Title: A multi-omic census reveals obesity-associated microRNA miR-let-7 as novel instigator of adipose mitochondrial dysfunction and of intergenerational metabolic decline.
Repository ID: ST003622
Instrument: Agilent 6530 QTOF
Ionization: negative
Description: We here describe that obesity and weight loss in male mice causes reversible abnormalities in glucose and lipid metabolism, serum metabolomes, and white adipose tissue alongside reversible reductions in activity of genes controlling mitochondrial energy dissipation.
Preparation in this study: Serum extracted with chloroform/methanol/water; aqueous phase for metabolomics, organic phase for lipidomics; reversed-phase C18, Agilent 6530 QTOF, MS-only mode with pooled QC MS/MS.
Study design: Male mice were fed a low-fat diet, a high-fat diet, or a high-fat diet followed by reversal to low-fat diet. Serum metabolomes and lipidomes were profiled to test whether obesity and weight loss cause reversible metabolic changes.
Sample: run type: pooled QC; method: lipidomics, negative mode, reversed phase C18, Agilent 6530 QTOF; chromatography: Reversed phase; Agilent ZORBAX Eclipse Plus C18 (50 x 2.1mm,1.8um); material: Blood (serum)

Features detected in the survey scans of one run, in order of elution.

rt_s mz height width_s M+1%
426 812.663 2.6e3 7 55
426 325.184 1.3e3 24 -
426 158.937 1.3e3 18 -
426 768.598 1.1e3 12 63
427 860.578 2.1e3 8 71
427 130.944 1.5e3 84 -
427 253.032 1.3e3 17 -
427 291.199 1.8e3 9 -
427 716.595 1.6e3 11 59
427 409.403 1.4e3 18 -
427 448.999 1.3e3 14 -
427 701.527 1.3e3 7 -
427 134.046 1.2e3 63 -
428 794.615 1.9e3 10 60
428 838.594 1.3e3 7 -
428 880.664 1.5e3 7 59
428 241.216 1.3e3 19 -
428 624.590 1.2e3 9 -
428 738.584 1.1e3 5 52
428 234.974 1.1e3 7 -
429 886.597 3.0e3 7 50
429 313.079 1.8e3 6 -
429 944.603 1.5e3 7 -
429 684.612 2.2e3 7 41
429 1026.600 1.4e3 9 -
429 722.626 1.1e3 5 -
429 840.592 1.1e3 14 -
429 202.030 1.1e3 8 -
430 421.156 2.4e3 57 -
430 828.605 1.7e3 4 -
430 485.006 1.2e3 22 -
430 221.000 1.4e3 19 -
431 415.305 1.4e3 35 -
431 423.142 1.2e3 16 -
431 690.594 1.1e3 7 -
431 592.566 2.8e3 7 49
431 1197.757 1.4e3 8 86
431 1027.604 1.1e3 8 -
432 309.174 2.7e3 44 -
432 181.069 1.6e3 32 -
432 340.124 1.4e3 15 -
432 219.008 1.3e3 5 -
432 223.139 2.1e3 14 -
432 358.997 1.9e3 93 -
432 631.540 1.4e3 3 -
432 234.976 1.3e3 27 -
432 900.671 1.1e3 6 73
433 320.999 1.2e3 3 -
434 155.000 1.9e3 33 -
434 710.627 1.9e3 10 58
434 337.226 1.3e3 9 -
435 572.430 1.9e3 7 -
435 353.202 1.9e3 36 -
435 807.609 1.7e3 8 -
435 269.244 1.1e3 7 -
436 409.310 1.4e3 21 -
436 179.056 1.7e3 33 -
436 340.123 1.4e3 19 -
437 283.031 1.7e3 11 -
437 219.004 1.3e3 3 -
437 430.156 1.3e3 33 -
437 664.590 1.3e3 12 -
437 171.099 1.1e3 9 -
437 341.110 2.3e3 40 -
437 382.011 1.4e3 52 -
437 138.019 1.4e3 8 -
437 1119.716 1.3e3 9 81
437 440.999 1.2e3 6 -
438 806.603 3.1e3 14 -
438 269.088 1.8e3 18 -
438 337.230 1.5e3 19 -
438 150.998 1.5e3 73 -
438 876.702 1.3e3 8 -
438 195.082 1.2e3 2 -
438 160.059 1.1e3 18 -
439 957.690 1.7e3 6 45
439 297.082 1.4e3 19 -
439 709.610 1.2e3 13 -
439 1037.712 2.5e3 8 67
439 155.004 1.9e3 2 -
439 447.032 1.1e3 13 -
440 860.672 2.9e3 8 38
440 448.998 1.5e3 26 -
440 878.671 1.3e3 8 54
440 269.242 1.2e3 4 -
440 886.696 2.6e3 8 64
440 916.708 1.4e3 9 60
440 287.992 1.4e3 6 -
440 202.031 1.2e3 8 -
440 319.228 1.1e3 10 -
441 864.664 2.2e3 7 58
441 697.546 2.1e3 7 -
441 835.645 1.7e3 7 41
441 970.714 1.4e3 7 -
441 221.004 1.3e3 3 -
442 942.687 1.7e3 9 55
442 195.082 1.2e3 4 -
442 422.134 2.2e3 27 -
442 240.979 1.2e3 4 -
443 174.003 1.6e3 7 -
